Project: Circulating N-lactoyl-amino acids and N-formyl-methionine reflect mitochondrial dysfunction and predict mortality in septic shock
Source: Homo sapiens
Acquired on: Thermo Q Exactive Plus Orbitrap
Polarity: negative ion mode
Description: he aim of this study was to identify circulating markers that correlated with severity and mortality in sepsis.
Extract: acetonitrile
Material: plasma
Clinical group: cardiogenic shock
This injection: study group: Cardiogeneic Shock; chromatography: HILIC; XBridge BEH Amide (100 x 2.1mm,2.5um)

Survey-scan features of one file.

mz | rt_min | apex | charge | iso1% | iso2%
138.028 | 2.99 | 5.7e4 | - | - | -
637.239 | 3.01 | 8.8e4 | - | - | -
530.189 | 3.01 | 8.0e4 | 1 | 45 | -
377.073 | 3.01 | 4.4e4 | - | - | -
91.040 | 3.01 | 4.3e4 | - | - | -
363.063 | 3.01 | 4.2e4 | - | - | -
154.000 | 3.01 | 4.2e4 | - | - | -
183.061 | 3.01 | 3.8e4 | - | - | -
136.991 | 3.01 | 3.2e4 | - | - | -
507.224 | 3.01 | 2.9e4 | - | - | -
267.075 | 3.03 | 5.3e5 | 1 | 18 | -
330.071 | 3.03 | 3.4e5 | - | - | -
284.089 | 3.03 | 1.5e5 | - | - | -
427.151 | 3.03 | 9.6e4 | 1 | 34 | -
449.133 | 3.03 | 7.1e4 | - | - | -
571.134 | 3.03 | 4.9e4 | - | - | -
432.151 | 3.03 | 4.9e4 | - | - | -
447.126 | 3.03 | 4.4e4 | - | - | -
535.158 | 3.03 | 4.0e4 | - | - | -
395.109 | 3.03 | 3.8e4 | - | - | -
497.190 | 3.03 | 3.1e4 | - | - | -
346.045 | 3.03 | 2.8e4 | - | - | -
477.214 | 3.03 | 2.8e4 | - | - | -
283.050 | 3.05 | 5.3e4 | - | - | -
288.049 | 3.05 | 5.1e4 | - | - | -
130.011 | 3.05 | 2.8e4 | - | - | -
151.997 | 3.05 | 2.6e4 | - | - | -
103.004 | 3.07 | 3.9e5 | - | - | -
446.134 | 3.07 | 1.8e5 | 1 | 19 | -
127.001 | 3.07 | 1.6e5 | - | - | -
817.858 | 3.07 | 7.9e4 | - | - | -
349.078 | 3.07 | 6.6e4 | - | - | -
173.039 | 3.07 | 6.0e4 | - | - | -
86.970 | 3.07 | 5.0e4 | - | - | -
407.281 | 3.07 | 4.9e4 | - | - | -
344.157 | 3.07 | 3.6e4 | - | - | -
880.853 | 3.07 | 3.4e4 | - | - | -
227.087 | 3.07 | 2.2e4 | - | - | -
200.033 | 3.09 | 2.1e5 | - | - | -
177.041 | 3.09 | 1.7e5 | - | - | -
263.029 | 3.09 | 1.5e5 | - | - | -
99.007 | 3.09 | 9.8e4 | - | - | -
172.958 | 3.09 | 9.5e4 | - | - | -
260.054 | 3.09 | 8.9e4 | - | - | -
146.966 | 3.09 | 7.8e4 | - | - | -
379.091 | 3.09 | 6.3e4 | - | - | -
277.976 | 3.09 | 5.5e4 | - | - | -
190.994 | 3.09 | 5.1e4 | - | - | -
212.004 | 3.09 | 4.6e4 | - | - | -
357.110 | 3.09 | 4.5e4 | - | - | -
176.984 | 3.09 | 3.7e4 | - | - | -
262.033 | 3.09 | 3.0e4 | - | - | -
100.986 | 3.09 | 2.8e4 | - | - | -
422.121 | 3.11 | 6.8e5 | - | - | -
91.030 | 3.11 | 2.3e5 | - | - | -
124.002 | 3.11 | 2.3e5 | - | - | -
159.103 | 3.11 | 1.3e5 | - | - | -
217.034 | 3.11 | 7.6e4 | - | - | -
238.007 | 3.11 | 7.5e4 | - | - | -
381.132 | 3.11 | 6.4e4 | - | - | -
113.061 | 3.11 | 2.6e4 | - | - | -
663.231 | 3.11 | 2.6e4 | - | - | -
86.008 | 3.11 | 2.5e4 | - | - | -
223.020 | 3.11 | 2.2e4 | - | - | -
306.058 | 3.13 | 6.8e5 | - | - | -
303.052 | 3.13 | 5.4e5 | 1 | 14 | 29
371.096 | 3.13 | 4.1e5 | - | - | -
236.010 | 3.13 | 2.6e5 | - | - | -
192.990 | 3.13 | 2.1e5 | - | - | -
435.089 | 3.13 | 9.5e4 | - | - | -
853.835 | 3.13 | 7.4e4 | - | - | -
194.987 | 3.13 | 6.5e4 | - | - | -
331.076 | 3.13 | 6.0e4 | - | - | -
144.967 | 3.13 | 5.7e4 | - | - | -
263.628 | 3.13 | 4.8e4 | - | - | -
855.832 | 3.13 | 3.1e4 | - | - | -
134.061 | 3.15 | 6.0e5 | - | - | -
119.947 | 3.15 | 1.4e5 | - | - | -
361.011 | 3.15 | 9.1e4 | - | - | -
239.010 | 3.15 | 8.0e4 | - | - | -
319.026 | 3.15 | 6.4e4 | - | - | -
262.621 | 3.15 | 6.2e4 | - | - | -
135.025 | 3.15 | 6.1e4 | - | - | -
510.981 | 3.15 | 6.0e4 | - | - | -
286.068 | 3.15 | 5.2e4 | - | - | -
213.017 | 3.17 | 4.7e5 | - | - | -
303.083 | 3.17 | 3.1e5 | - | - | -
425.121 | 3.17 | 2.4e5 | - | - | -
279.197 | 3.17 | 1.7e5 | - | - | -
505.158 | 3.17 | 1.5e5 | - | - | -
201.027 | 3.17 | 1.1e5 | - | - | -
370.975 | 3.17 | 8.0e4 | - | - | -
134.979 | 3.17 | 6.5e4 | - | - | -
322.988 | 3.17 | 6.2e4 | - | - | -
480.923 | 3.17 | 5.9e4 | - | - | -
108.046 | 3.17 | 4.1e4 | - | - | -
250.949 | 3.19 | 4.8e5 | - | - | -
290.920 | 3.19 | 4.2e5 | - | - | -
154.881 | 3.19 | 4.2e5 | - | - | -
252.946 | 3.19 | 3.4e5 | - | - | -
92.026 | 3.19 | 3.1e5 | - | - | -
405.132 | 3.19 | 2.1e5 | - | - | -
215.014 | 3.19 | 1.7e5 | - | - | -
339.051 | 3.19 | 1.5e5 | - | - | -
443.075 | 3.19 | 1.2e5 | - | - | -
302.899 | 3.19 | 1.0e5 | - | - | -
168.858 | 3.19 | 9.9e4 | - | - | -
304.897 | 3.19 | 9.1e4 | - | - | -
128.030 | 3.19 | 8.2e4 | - | - | -
228.967 | 3.19 | 7.3e4 | - | - | -
266.923 | 3.19 | 6.8e4 | - | - | -
268.920 | 3.19 | 6.5e4 | - | - | -
123.902 | 3.19 | 4.8e4 | - | - | -
159.030 | 3.19 | 4.8e4 | - | - | -
248.096 | 3.19 | 4.2e4 | - | - | -
107.025 | 3.19 | 3.4e4 | - | - | -
108.902 | 3.21 | 4.9e5 | - | - | -
294.994 | 3.21 | 2.8e5 | - | - | -
135.895 | 3.21 | 2.7e5 | - | - | -
99.009 | 3.21 | 1.7e5 | - | - | -
140.035 | 3.21 | 1.5e5 | - | - | -
122.025 | 3.21 | 1.4e5 | - | - | -
245.139 | 3.21 | 1.3e5 | - | - | -
257.151 | 3.21 | 1.2e5 | - | - | -
282.778 | 3.21 | 1.2e5 | - | - | -
166.861 | 3.21 | 1.1e5 | - | - | -
311.071 | 3.21 | 1.1e5 | - | - | -
82.030 | 3.21 | 1.0e5 | - | - | -
351.031 | 3.21 | 8.7e4 | - | - | -
174.056 | 3.21 | 8.0e4 | - | - | -
224.820 | 3.21 | 7.8e4 | - | - | -
246.044 | 3.21 | 7.0e4 | - | - | -
204.030 | 3.21 | 5.5e4 | - | - | -
482.919 | 3.21 | 4.8e4 | - | - | -
96.970 | 3.23 | 6.5e5 | - | - | -
110.025 | 3.23 | 4.7e5 | - | - | -
85.030 | 3.23 | 3.8e5 | - | - | -
281.020 | 3.23 | 3.2e5 | - | - | -
281.023 | 3.23 | 3.2e5 | - | - | -
282.033 | 3.23 | 3.0e5 | - | - | -
200.057 | 3.23 | 2.9e5 | - | - | -
136.028 | 3.23 | 2.7e5 | - | - | -
281.053 | 3.23 | 2.6e5 | - | - | -
208.845 | 3.23 | 2.4e5 | - | - | -
99.020 | 3.23 | 1.9e5 | - | - | -
476.183 | 3.23 | 1.8e5 | 1 | 36 | -
152.035 | 3.23 | 1.6e5 | - | - | -
132.900 | 3.23 | 1.3e5 | - | - | -
644.132 | 3.23 | 1.3e5 | - | - | -
244.059 | 3.23 | 1.2e5 | - | - | -
272.796 | 3.23 | 1.1e5 | 3 | 70 | -
70.261 | 3.23 | 9.7e4 | - | - | -
271.041 | 3.23 | 9.7e4 | - | - | -
281.062 | 3.23 | 9.0e4 | - | - | -
293.998 | 3.23 | 8.3e4 | - | - | -
460.648 | 3.23 | 7.7e4 | - | - | -
226.816 | 3.23 | 7.4e4 | - | - | -
288.770 | 3.23 | 7.0e4 | - | - | -
400.692 | 3.23 | 6.5e4 | - | - | -
153.031 | 3.23 | 6.4e4 | - | - | -
172.040 | 3.23 | 6.1e4 | - | - | -
300.749 | 3.23 | 5.4e4 | - | - | -
70.010 | 3.23 | 5.3e4 | - | - | -
239.086 | 3.23 | 5.0e4 | - | - | -
131.038 | 3.23 | 4.8e4 | - | - | -
199.007 | 3.23 | 4.1e4 | - | - | -
165.041 | 3.23 | 3.5e4 | - | - | -
383.135 | 3.25 | 5.4e5 | 1 | 21 | -
144.045 | 3.25 | 4.9e5 | - | - | -
210.842 | 3.25 | 3.6e5 | - | - | -
266.804 | 3.25 | 3.3e5 | - | - | -
270.799 | 3.25 | 3.2e5 | - | - | -
257.078 | 3.25 | 3.2e5 | - | - | -
193.062 | 3.25 | 3.1e5 | - | - | -
179.048 | 3.25 | 2.8e5 | - | - | -
349.033 | 3.25 | 2.7e5 | - | - | -
98.967 | 3.25 | 2.7e5 | - | - | -
203.083 | 3.25 | 2.4e5 | - | - | -
284.775 | 3.25 | 2.4e5 | - | - | -
286.772 | 3.25 | 2.1e5 | - | - | -
383.013 | 3.25 | 1.8e5 | - | - | -
219.037 | 3.25 | 1.8e5 | - | - | -
303.109 | 3.25 | 1.7e5 | - | - | -
212.839 | 3.25 | 1.7e5 | - | - | -
221.030 | 3.25 | 1.7e5 | - | - | -
328.757 | 3.25 | 1.5e5 | - | - | -
164.840 | 3.25 | 1.3e5 | - | - | -
275.037 | 3.25 | 1.3e5 | - | - | -
170.997 | 3.25 | 1.3e5 | - | - | -
197.068 | 3.25 | 1.2e5 | - | - | -
280.879 | 3.25 | 1.1e5 | - | - | -
329.153 | 3.25 | 1.0e5 | - | - | -
342.734 | 3.25 | 1.0e5 | - | - | -
77.040 | 3.25 | 1.0e5 | - | - | -
398.105 | 3.25 | 9.9e4 | - | - | -
201.103 | 3.25 | 9.7e4 | - | - | -
386.716 | 3.25 | 9.0e4 | - | - | -
301.052 | 3.25 | 8.9e4 | - | - | -
384.718 | 3.25 | 8.9e4 | - | - | -
202.072 | 3.25 | 8.6e4 | - | - | -
110.036 | 3.25 | 8.4e4 | - | - | -
167.837 | 3.25 | 8.3e4 | - | - | -
182.028 | 3.25 | 7.9e4 | - | - | -
273.057 | 3.25 | 7.8e4 | - | - | -
495.118 | 3.25 | 7.3e4 | - | - | -
112.896 | 3.25 | 7.1e4 | - | - | -
122.036 | 3.25 | 6.5e4 | - | - | -
492.992 | 3.25 | 6.4e4 | - | - | -
327.067 | 3.25 | 6.1e4 | - | - | -
323.047 | 3.25 | 5.9e4 | - | - | -
140.047 | 3.25 | 4.5e4 | - | - | -
268.801 | 3.27 | 5.0e5 | - | - | -
495.297 | 3.27 | 4.1e5 | 1 | 29 | -
188.093 | 3.27 | 3.7e5 | - | - | -
217.027 | 3.27 | 3.5e5 | - | - | -
309.102 | 3.27 | 2.2e5 | - | - | -
293.176 | 3.27 | 2.1e5 | 1 | 24 | -
343.995 | 3.27 | 1.9e5 | - | - | -
113.049 | 3.27 | 1.8e5 | - | - | -
326.759 | 3.27 | 1.8e5 | - | - | -
174.964 | 3.27 | 1.6e5 | - | - | -
581.241 | 3.27 | 1.5e5 | 1 | 40 | -
371.105 | 3.27 | 1.2e5 | - | - | -
443.257 | 3.27 | 1.1e5 | - | - | -
278.975 | 3.27 | 1.1e5 | - | - | -
344.731 | 3.27 | 8.8e4 | - | - | -
115.004 | 3.27 | 8.7e4 | - | - | -
208.062 | 3.27 | 8.3e4 | - | - | -
147.030 | 3.27 | 8.2e4 | - | - | -
173.057 | 3.27 | 7.7e4 | - | - | -
182.032 | 3.27 | 6.7e4 | - | - | -
169.834 | 3.27 | 6.6e4 | - | - | -
526.248 | 3.27 | 5.9e4 | - | - | -
385.010 | 3.27 | 5.8e4 | - | - | -
267.135 | 3.27 | 5.7e4 | - | - | -
294.068 | 3.27 | 5.4e4 | - | - | -
419.111 | 3.27 | 4.8e4 | - | - | -
344.158 | 3.27 | 4.7e4 | - | - | -
216.124 | 3.27 | 4.5e4 | - | - | -
262.060 | 3.27 | 4.5e4 | - | - | -
373.102 | 3.27 | 4.4e4 | - | - | -
176.039 | 3.29 | 5.5e5 | - | - | -
190.051 | 3.29 | 4.7e5 | 1 | 15 | -
315.042 | 3.29 | 4.1e5 | 1 | 14 | -
220.971 | 3.29 | 4.0e5 | - | - | -
190.055 | 3.29 | 3.0e5 | - | - | -
197.046 | 3.29 | 3.0e5 | - | - | -
147.066 | 3.29 | 2.8e5 | - | - | -
265.061 | 3.29 | 2.6e5 | - | - | -
246.091 | 3.29 | 2.5e5 | - | - | -
465.249 | 3.29 | 2.2e5 | 1 | 30 | -
389.138 | 3.29 | 1.7e5 | - | - | -
137.036 | 3.29 | 1.7e5 | - | - | -
509.276 | 3.29 | 1.7e5 | 1 | 35 | -
313.120 | 3.29 | 1.7e5 | - | - | -
292.071 | 3.29 | 1.6e5 | - | - | -
178.132 | 3.29 | 1.5e5 | - | - | -
195.103 | 3.29 | 1.5e5 | - | - | -
230.013 | 3.29 | 1.4e5 | - | - | -
137.892 | 3.29 | 1.3e5 | - | - | -
166.984 | 3.29 | 1.3e5 | - | - | -
222.968 | 3.29 | 1.3e5 | - | - | -
244.966 | 3.29 | 1.2e5 | - | - | -
162.843 | 3.29 | 1.2e5 | - | - | -
324.762 | 3.29 | 1.1e5 | - | - | -
194.906 | 3.29 | 1.1e5 | - | - | -
219.025 | 3.29 | 1.0e5 | - | - | -
291.084 | 3.29 | 9.1e4 | - | - | -
78.919 | 3.29 | 9.1e4 | - | - | -
300.068 | 3.29 | 8.6e4 | - | - | -
200.987 | 3.29 | 7.8e4 | - | - | -
200.129 | 3.29 | 7.7e4 | - | - | -
172.098 | 3.29 | 7.7e4 | - | - | -
250.982 | 3.29 | 7.1e4 | - | - | -
202.961 | 3.29 | 7.0e4 | - | - | -
132.045 | 3.29 | 6.8e4 | - | - | -
184.005 | 3.29 | 6.6e4 | - | - | -
285.065 | 3.29 | 6.6e4 | - | - | -
176.961 | 3.29 | 6.5e4 | - | - | -
186.077 | 3.29 | 6.3e4 | - | - | -
175.098 | 3.29 | 5.8e4 | - | - | -
342.079 | 3.29 | 5.8e4 | - | - | -
359.034 | 3.29 | 5.8e4 | - | - | -
220.062 | 3.29 | 5.6e4 | - | - | -
218.046 | 3.29 | 5.2e4 | - | - | -
119.050 | 3.29 | 5.0e4 | - | - | -
222.077 | 3.29 | 5.0e4 | - | - | -
196.019 | 3.29 | 4.6e4 | - | - | -
221.971 | 3.29 | 4.3e4 | - | - | -
809.808 | 3.29 | 3.3e4 | - | - | -
208.935 | 3.30 | 6.6e5 | - | - | -
135.045 | 3.30 | 3.3e5 | - | - | -
163.040 | 3.30 | 3.1e5 | - | - | -
210.932 | 3.30 | 3.0e5 | - | - | -
158.939 | 3.30 | 1.4e5 | - | - | -
80.917 | 3.30 | 9.8e4 | - | - | -
161.009 | 3.30 | 8.6e4 | - | - | -
149.025 | 3.30 | 8.6e4 | - | - | -
175.001 | 3.30 | 7.6e4 | - | - | -
195.050 | 3.30 | 4.5e4 | - | - | -
164.058 | 3.32 | 6.1e5 | 1 | 6 | -
312.909 | 3.32 | 2.4e5 | 1 | 22 | 40
146.061 | 3.32 | 1.6e5 | - | - | -
200.035 | 3.32 | 1.5e5 | - | - | -
234.931 | 3.32 | 1.1e5 | - | - | -
253.942 | 3.32 | 7.9e4 | - | - | -
134.038 | 3.32 | 7.8e4 | - | - | -
209.934 | 3.32 | 5.5e4 | - | - | -
202.032 | 3.32 | 5.5e4 | - | - | -
134.865 | 3.32 | 5.1e4 | - | - | -
275.982 | 3.32 | 4.8e4 | - | - | -
107.050 | 3.32 | 4.8e4 | - | - | -
132.954 | 3.32 | 3.6e4 | - | - | -
330.919 | 3.34 | 4.3e5 | 1 | 26 | 45
252.942 | 3.34 | 3.8e5 | - | - | -
276.978 | 3.34 | 1.8e5 | - | - | -
254.939 | 3.34 | 1.6e5 | - | - | -
385.151 | 3.34 | 1.5e5 | - | - | -
251.945 | 3.34 | 1.0e5 | - | - | -
329.923 | 3.34 | 9.9e4 | - | - | -
199.954 | 3.34 | 9.7e4 | - | - | -
277.089 | 3.34 | 7.1e4 | - | - | -
283.109 | 3.34 | 3.4e4 | - | - | -
197.958 | 3.36 | 1.7e5 | - | - | -
737.788 | 3.36 | 9.4e4 | - | - | -
286.912 | 3.36 | 7.4e4 | - | - | -
200.951 | 3.36 | 5.5e4 | - | - | -
739.785 | 3.36 | 3.8e4 | - | - | -
250.946 | 3.36 | 3.3e4 | - | - | -
346.093 | 3.38 | 1.1e5 | - | - | -
310.116 | 3.38 | 8.3e4 | - | - | -
253.019 | 3.38 | 6.4e4 | - | - | -
259.921 | 3.38 | 4.8e4 | - | - | -
367.055 | 3.38 | 3.5e4 | - | - | -
380.906 | 3.38 | 2.4e4 | - | - | -
477.215 | 3.38 | 2.2e4 | - | - | -
258.921 | 3.40 | 2.6e5 | - | - | -
276.932 | 3.40 | 1.0e5 | - | - | -
162.042 | 3.40 | 8.7e4 | - | - | -
260.918 | 3.40 | 3.3e4 | - | - | -
245.080 | 3.43 | 2.0e5 | - | - | -
185.022 | 3.43 | 1.8e5 | - | - | -
257.925 | 3.43 | 5.6e4 | - | - | -
195.811 | 3.45 | 6.7e5 | - | - | -
199.805 | 3.45 | 3.9e5 | - | - | -
164.836 | 3.45 | 3.6e5 | - | - | -
232.925 | 3.45 | 6.7e4 | - | - | -
187.019 | 3.45 | 6.3e4 | - | - | -
114.031 | 3.45 | 5.6e4 | - | - | -
276.055 | 3.45 | 5.5e4 | - | - | -
296.100 | 3.45 | 5.3e4 | - | - | -
332.077 | 3.45 | 5.2e4 | - | - | -
157.037 | 3.47 | 5.2e5 | 1 | 6 | -
305.055 | 3.47 | 4.8e5 | 1 | 12 | 30
248.024 | 3.47 | 5.5e4 | - | - | -
97.005 | 3.47 | 3.7e4 | - | - | -
193.014 | 3.47 | 3.3e4 | - | - | -
151.040 | 3.49 | 1.1e5 | - | - | -
295.052 | 3.49 | 2.5e4 | - | - | -
293.055 | 3.51 | 7.7e4 | - | - | -
643.290 | 3.51 | 4.8e4 | - | - | -
645.305 | 3.51 | 4.2e4 | - | - | -
663.232 | 3.51 | 4.0e4 | - | - | -
839.004 | 3.51 | 2.4e4 | - | - | -
197.808 | 3.53 | 5.4e5 | - | - | -
195.811 | 3.53 | 4.6e5 | - | - | -
164.836 | 3.53 | 2.5e5 | - | - | -
199.805 | 3.53 | 2.4e5 | - | - | -
599.321 | 3.53 | 1.9e5 | 1 | 29 | -
336.160 | 3.53 | 8.9e4 | 2 | 33 | -
597.306 | 3.55 | 2.1e5 | 1 | 31 | -
215.015 | 3.55 | 1.6e5 | - | - | -
581.241 | 3.55 | 5.4e4 | 1 | 40 | -
217.012 | 3.55 | 5.0e4 | - | - | -
694.667 | 3.55 | 3.1e4 | - | - | -
595.290 | 3.57 | 5.4e5 | 1 | 26 | -
344.157 | 3.57 | 1.4e5 | 2 | 32 | -
267.035 | 3.57 | 3.8e4 | - | - | -
529.193 | 3.57 | 2.6e4 | - | - | -
258.976 | 3.57 | 2.4e4 | - | - | -
191.058 | 3.57 | 2.2e4 | - | - | -
77.016 | 3.59 | 2.6e5 | - | - | -
571.290 | 3.59 | 5.8e4 | - | - | -
82.203 | 3.59 | 4.6e4 | - | - | -
479.229 | 3.59 | 3.7e4 | - | - | -
262.621 | 3.62 | 2.3e5 | - | - | -
180.053 | 3.62 | 2.0e5 | - | - | -
526.249 | 3.62 | 7.2e4 | 1 | 32 | -
647.868 | 3.62 | 4.1e4 | - | - | -
693.335 | 3.62 | 2.6e4 | - | - | -
263.628 | 3.64 | 3.0e5 | 2 | 28 | -
528.264 | 3.64 | 1.7e5 | 1 | 41 | -
293.066 | 3.64 | 7.2e4 | - | - | -
167.035 | 3.64 | 6.9e4 | - | - | -
232.976 | 3.64 | 4.7e4 | - | - | -
352.155 | 3.64 | 4.1e4 | - | - | -
138.988 | 3.64 | 3.0e4 | - | - | -
290.776 | 3.64 | 3.0e4 | - | - | -
765.800 | 3.64 | 2.3e4 | - | - | -
252.088 | 3.66 | 2.9e5 | 1 | 12 | -
